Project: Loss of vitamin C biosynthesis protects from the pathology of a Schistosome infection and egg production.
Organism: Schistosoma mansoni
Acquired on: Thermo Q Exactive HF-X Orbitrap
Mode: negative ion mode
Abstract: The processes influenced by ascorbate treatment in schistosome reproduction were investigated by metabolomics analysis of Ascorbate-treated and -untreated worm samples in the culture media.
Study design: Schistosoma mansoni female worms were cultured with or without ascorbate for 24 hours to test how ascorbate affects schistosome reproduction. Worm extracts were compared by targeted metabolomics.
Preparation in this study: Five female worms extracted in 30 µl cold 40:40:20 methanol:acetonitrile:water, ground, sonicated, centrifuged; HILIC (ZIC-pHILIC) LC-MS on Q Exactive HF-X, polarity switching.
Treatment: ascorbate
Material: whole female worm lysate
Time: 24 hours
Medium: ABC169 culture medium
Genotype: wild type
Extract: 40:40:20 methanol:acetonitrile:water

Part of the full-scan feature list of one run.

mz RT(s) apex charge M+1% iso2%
127.897 237 2.0e5 - - -
249.063 238 1.4e5 - - -
229.012 238 1.1e5 - - -
168.989 239 2.5e6 - - -
178.051 239 2.4e6 1 6 -
201.124 239 4.9e5 1 12 -
98.025 239 4.7e5 - - -
431.211 239 1.4e5 - - -
155.046 239 1.1e5 - - -
213.038 240 2.1e5 - - -
74.025 240 1.5e5 - - -
99.027 240 1.1e5 - - -
134.061 240 1.0e5 - - -
255.227 240 9.5e4 - - -
649.783 241 2.5e5 1 22 -
203.095 241 1.3e5 - - -
204.103 241 1.2e5 - - -
255.225 241 1.2e5 - - -
538.270 241 9.4e4 - - -
132.935 243 2.5e5 - - -
79.957 243 1.9e5 - - -
395.194 243 1.5e5 - - -
129.941 243 1.5e5 - - -
255.089 243 1.2e5 - - -
157.994 243 1.1e5 - - -
142.998 243 1.1e5 - - -
302.958 243 1.1e5 - - -
94.981 244 1.9e6 - - -
348.093 245 1.2e5 - - -
134.049 245 1.2e5 - - -
196.065 245 1.1e5 - - -
236.093 245 9.5e4 - - -
326.111 246 1.7e6 1 14 -
137.036 246 2.5e5 - - -
308.979 246 1.5e5 - - -
134.076 246 9.9e4 - - -
266.090 247 6.0e5 - - -
302.066 247 4.5e5 - - -
304.063 247 1.4e5 - - -
168.989 248 2.3e6 - - -
